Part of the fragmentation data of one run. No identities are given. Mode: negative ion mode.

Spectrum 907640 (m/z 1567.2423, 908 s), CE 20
'1567.2336','100'
'1508.0651','11'
'1118.4022','33'
'1082.3765','17'
'918.0226','18'
'820.6248','11'
'819.6309','82'
'818.6267','53'
'817.6066','20'
'793.6149','35'
'792.6109','76'
'733.5976','20'
'732.5789','37'
'721.4041','13'
'570.7571','34'
'525.1345','11'
'281.2475','37'
'255.2340','10'

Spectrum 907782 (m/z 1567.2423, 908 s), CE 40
'1098.7662','13'
'819.6193','21'
'818.6246','57'
'793.6198','39'
'792.6123','17'
'792.5157','15'
'761.5799','9'
'759.6107','83'
'758.6029','100'
'751.5239','13'
'733.5853','50'
'732.5883','74'
'729.5518','8'
'645.3004','11'
'560.5386','22'
'408.1819','13'
'286.8100','25'
'218.9796','10'

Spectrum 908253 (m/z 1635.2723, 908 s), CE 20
'1635.2611','100'
'886.6450','14'
'861.6351','58'
'860.6474','55'
'859.6783','10'
'858.6733','19'
'847.6597','9'
'835.0567','11'
'819.6279','15'
'818.6240','72'
'801.6253','15'
'800.6716','9'
'799.6620','33'
'793.6238','14'
'758.5967','13'
'732.5947','12'
'309.2816','19'
'166.9915','14'

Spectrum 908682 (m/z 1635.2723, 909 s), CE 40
'886.6461','18'
'861.6415','47'
'860.6371','19'
'833.6531','15'
'827.6331','16'
'819.6295','27'
'818.6252','37'
'801.6649','28'
'801.6192','100'
'800.6559','49'
'800.6124','75'
'798.6591','18'
'760.6032','14'
'759.6060','49'
'758.6104','62'
'309.2758','14'
'255.2310','18'
'112.9843','17'

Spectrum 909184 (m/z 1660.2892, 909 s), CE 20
'1660.2963','100'
'1600.2509','15'
'886.6880','16'
'886.6574','18'
'860.6987','31'
'860.6426','43'
'859.6813','43'
'858.6796','37'
'846.6568','19'
'845.5182','17'
'844.6323','36'
'826.6338','23'
'818.6258','42'
'800.6180','19'
'797.6540','14'
'758.6119','15'
'696.1008','15'
'443.0066','14'

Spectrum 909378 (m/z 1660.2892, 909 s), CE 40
'1175.4132','18'
'886.6612','22'
'860.6860','19'
'860.6380','52'
'844.6421','26'
'826.6262','100'
'818.6260','36'
'801.6240','19'
'800.6290','76'
'799.6646','52'
'798.6583','57'
'797.6505','58'
'786.6265','20'
'785.6235','23'
'784.6227','74'
'758.6026','79'
'127.8891','19'
'122.7047','19'

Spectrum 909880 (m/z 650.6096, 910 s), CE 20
'650.6155','100'
'630.0247','92'
'611.0681','88'
'605.1421','23'
'591.4639','56'
'565.0200','79'
'537.4216','42'
'530.0162','20'
'503.3674','53'
'492.9338','27'
'430.4565','35'
'407.9960','82'
'388.9905','26'
'337.9884','48'
'330.0084','21'
'278.0292','70'
'216.9846','69'
'159.0660','92'

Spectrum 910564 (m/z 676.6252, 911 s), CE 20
'632.5580','33'
'632.4970','51'
'512.9867','36'
'511.0512','26'
'487.9909','39'
'453.0800','73'
'446.9886','100'
'407.0162','35'
'405.0081','77'
'393.0351','34'
'364.0736','22'
'350.0182','98'
'324.0208','33'
'323.2413','72'
'173.0022','44'
'162.0192','91'
'147.0296','38'
'118.9900','94'

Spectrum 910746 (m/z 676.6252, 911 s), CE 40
'615.8801','11'
'571.5497','16'
'560.1438','23'
'539.7050','12'
'532.0337','16'
'531.0649','35'
'472.9948','23'
'423.9760','72'
'413.9905','11'
'410.9971','51'
'399.3170','12'
'367.9851','37'
'360.9901','47'
'357.0090','29'
'265.9925','46'
'262.9759','67'
'261.0487','100'
'251.1709','37'

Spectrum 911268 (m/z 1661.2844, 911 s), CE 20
'1661.2924','100'
'1209.0002','12'
'887.6599','21'
'886.6546','21'
'874.6597','10'
'861.7727','9'
'861.6857','17'
'861.6483','12'
'860.6392','23'
'858.6731','12'
'849.6396','12'
'845.6445','21'
'845.6010','9'
'844.6425','28'
'826.6302','11'
'819.6293','11'
'818.6285','18'
'112.9838','27'

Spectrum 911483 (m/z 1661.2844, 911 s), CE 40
'886.6518','33'
'861.6638','30'
'861.6345','45'
'859.6840','38'
'845.6508','37'
'827.6350','38'
'826.6282','41'
'819.6237','27'
'801.6195','32'
'800.6094','66'
'799.6534','36'
'798.6592','47'
'797.6521','27'
'785.6224','100'
'784.6192','53'
'759.5988','42'
'758.6057','61'
'112.9862','67'

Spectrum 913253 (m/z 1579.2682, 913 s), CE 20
'1579.2729','40'
'1519.2631','8'
'1475.0862','4'
'1286.5619','10'
'1200.9910','4'
'889.6440','10'
'869.8433','6'
'833.6536','8'
'832.6619','20'
'831.6603','100'
'822.0381','9'
'792.6160','4'
'788.5248','3'
'772.6431','8'
'771.6395','23'
'732.5876','6'
'497.0377','8'
'112.9843','4'

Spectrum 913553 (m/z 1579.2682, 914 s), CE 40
'1395.0568','4'
'1362.0674','4'
'1126.9980','4'
'1030.9224','4'
'988.8829','4'
'941.9912','4'
'912.8376','6'
'831.6581','59'
'831.5754','5'
'797.6559','15'
'792.6111','4'
'779.5916','4'
'772.6349','23'
'771.6389','100'
'732.5947','4'
'391.6061','6'
'367.2329','12'
'255.2352','5'

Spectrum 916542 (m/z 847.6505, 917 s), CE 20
'829.5727','14'
'813.7629','9'
'807.0776','8'
'798.6550','16'
'797.6546','100'
'787.6335','68'
'786.7297','8'
'659.0275','11'
'646.0562','14'
'639.0374','8'
'500.9957','14'
'418.9927','8'
'330.2467','11'
'310.2773','10'
'267.2287','8'
'170.9833','10'
'113.0575','12'
'112.9860','14'

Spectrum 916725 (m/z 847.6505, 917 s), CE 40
'801.7311','19'
'797.6564','100'
'789.7682','15'
'757.7469','17'
'583.0276','14'
'559.0423','15'
'543.0246','15'
'537.9562','15'
'511.9814','19'
'464.0083','25'
'434.9947','13'
'393.0153','16'
'339.2490','16'
'336.2935','50'
'328.9820','14'
'309.2753','35'
'308.2662','15'
'169.0488','14'

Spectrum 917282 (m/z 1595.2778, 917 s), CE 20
'1595.2792','100'
'1591.1873','4'
'1552.1810','8'
'1513.0829','7'
'1422.0037','7'
'965.7506','4'
'944.2540','8'
'928.7056','13'
'847.6023','5'
'820.6335','12'
'808.6191','8'
'797.6448','12'
'789.5432','5'
'782.6006','33'
'675.0715','5'
'564.9885','8'
'430.0841','6'
'305.6841','5'

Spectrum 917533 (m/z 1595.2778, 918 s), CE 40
'1595.2770','25'
'1466.9087','3'
'1231.0314','3'
'875.6596','3'
'808.5103','3'
'797.6526','6'
'783.6072','7'
'782.7919','3'
'782.6072','100'
'772.6440','3'
'765.6556','4'
'760.6044','3'
'638.0175','4'
'564.2549','7'
'474.2827','3'
'363.3232','6'
'337.3184','4'
'151.2468','4'

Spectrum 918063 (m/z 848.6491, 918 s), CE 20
'848.6473','92'
'830.8076','13'
'798.6585','100'
'788.6161','39'
'780.5848','14'
'771.6333','26'
'770.9919','31'
'744.9995','17'
'720.0605','13'
'709.4668','19'
'675.3072','24'
'643.9894','16'
'564.9918','15'
'551.8812','16'
'511.0657','13'
'335.2920','19'
'332.9915','24'
'293.0200','21'

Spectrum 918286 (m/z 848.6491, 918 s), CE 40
'802.7021','26'
'799.6620','61'
'798.6528','100'
'788.7506','25'
'734.7083','31'
'730.8637','70'
'689.6701','28'
'685.0185','54'
'614.9756','69'
'565.3182','31'
'537.0217','47'
'428.9784','28'
'427.9819','28'
'376.9769','67'
'250.9860','31'
'243.3025','75'
'168.0420','76'
'124.9842','70'

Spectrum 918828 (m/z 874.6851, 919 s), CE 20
'857.8201','19'
'829.1035','9'
'828.6910','100'
'828.4106','17'
'817.1415','10'
'797.6506','15'
'750.9674','20'
'731.0266','9'
'597.0687','10'
'586.0031','14'
'527.0127','11'
'464.0160','10'
'423.0005','11'
'411.9433','20'
'368.0004','11'
'333.0490','18'
'226.9913','13'
'162.9989','10'

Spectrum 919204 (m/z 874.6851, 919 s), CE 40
'856.8297','46'
'814.9864','48'
'797.6524','80'
'771.6339','44'
'666.5097','53'
'613.0394','46'
'411.3917','46'
'408.0031','62'
'382.9398','100'
'374.9692','43'
'298.9930','41'
'267.1989','59'
'259.0628','46'
'179.0560','40'
'162.9983','70'
'156.9868','46'
'140.0080','59'
'113.0232','86'

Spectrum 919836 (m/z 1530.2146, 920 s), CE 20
'1530.2140','100'
'1520.0923','8'
'1488.1617','7'
'1481.1178','8'
'1450.0559','8'
'1400.6844','8'
'1245.6674','18'
'1142.7772','8'
'1107.6477','9'
'827.0154','9'
'782.6021','16'
'757.5863','8'
'756.5894','80'
'716.6150','13'
'705.5925','7'
'597.9805','13'
'560.9919','8'
'329.0018','10'

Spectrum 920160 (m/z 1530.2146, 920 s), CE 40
'1513.0580','4'
'1510.0938','8'
'1486.0514','3'
'1450.1006','3'
'1054.2468','3'
'824.6736','3'
'798.6572','4'
'783.6129','4'
'782.6099','12'
'772.7967','3'
'759.2499','4'
'757.5963','20'
'756.5905','100'
'756.1013','3'
'631.4748','6'
'405.5118','7'
'337.3129','12'
'200.7713','6'

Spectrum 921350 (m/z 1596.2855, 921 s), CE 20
'1596.2825','100'
'1578.0278','4'
'1556.0175','5'
'1519.1169','10'
'1195.0262','7'
'947.6893','7'
'812.0958','5'
'810.6458','4'
'784.0955','4'
'783.6064','17'
'782.6145','12'
'773.6298','4'
'730.9769','14'
'498.9966','8'
'476.3894','15'
'461.3750','4'
'337.3097','10'
'193.4393','5'

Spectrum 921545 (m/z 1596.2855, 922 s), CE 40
'1596.2832','26'
'1452.1337','13'
'1197.3541','16'
'1183.0361','7'
'989.9727','9'
'960.2827','12'
'946.8334','9'
'850.5919','11'
'783.6127','70'
'782.6068','100'
'627.3398','8'
'479.9218','8'
'338.3068','14'
'337.3118','9'
'336.2974','14'
'335.2925','16'
'186.2215','10'
'152.6041','21'

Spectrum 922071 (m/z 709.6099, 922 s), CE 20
'691.6536','33'
'631.0518','47'
'605.5121','86'
'595.4828','53'
'594.0008','31'
'584.9921','52'
'569.0021','100'
'553.8918','24'
'499.4006','46'
'465.0031','67'
'455.9821','38'
'401.9674','41'
'376.8556','27'
'374.9811','41'
'353.0258','48'
'265.9890','69'
'170.0632','90'
'163.9956','64'

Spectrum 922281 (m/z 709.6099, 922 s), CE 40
'561.0289','47'
'512.0020','96'
'498.3363','45'
'465.9771','41'
'462.9898','29'
'413.9861','38'
'404.9861','31'
'400.9869','29'
'375.0602','62'
'375.0053','57'
'332.0360','59'
'320.9890','29'
'299.9930','41'
'282.9951','100'
'267.2702','44'
'224.9710','50'
'204.9902','34'
'100.0156','31'

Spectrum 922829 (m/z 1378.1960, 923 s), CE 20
'1358.4100','2'
'1339.0404','3'
'1087.3408','5'
'1039.1903','5'
'757.5905','10'
'756.5930','100'
'756.5177','4'
'581.9858','2'
'469.0026','3'
'413.0008','3'
'169.0872','3'

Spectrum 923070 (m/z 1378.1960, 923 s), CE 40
'1071.6055','7'
'1066.0769','6'
'973.4644','6'
'773.6309','4'
'757.5948','9'
'756.5897','100'
'756.5402','4'
'756.4264','3'
'679.4736','3'
'606.0752','3'
'604.5730','3'
'508.9606','3'
'390.9773','3'
'351.0044','5'
'338.3206','10'
'337.3084','34'
'309.2773','4'
'115.0430','4'

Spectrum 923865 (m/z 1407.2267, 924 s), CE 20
'1361.0894','5'
'983.2233','15'
'786.6047','9'
'785.6172','53'
'785.0227','4'
'784.6188','37'
'783.6028','10'
'782.6094','6'
'759.6098','92'
'758.6015','100'
'757.5986','5'
'757.5569','9'
'756.5884','5'
'617.0386','5'
'379.0005','5'
'338.3102','12'
'337.3084','14'
'337.0280','6'

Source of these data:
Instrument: Agilent 6560 Ion Mobility
Method: negative mode, DDA, reversed phase lipidomics
Run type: pooled QC
Run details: chromatography: Reversed phase; Thermo Hypersil GOLD aQ (100 x 2.1mm,1.9um); material: Kidney
Data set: Hypertonic stress promotes intracellular lipid accumulation via glutamine anaplerosis
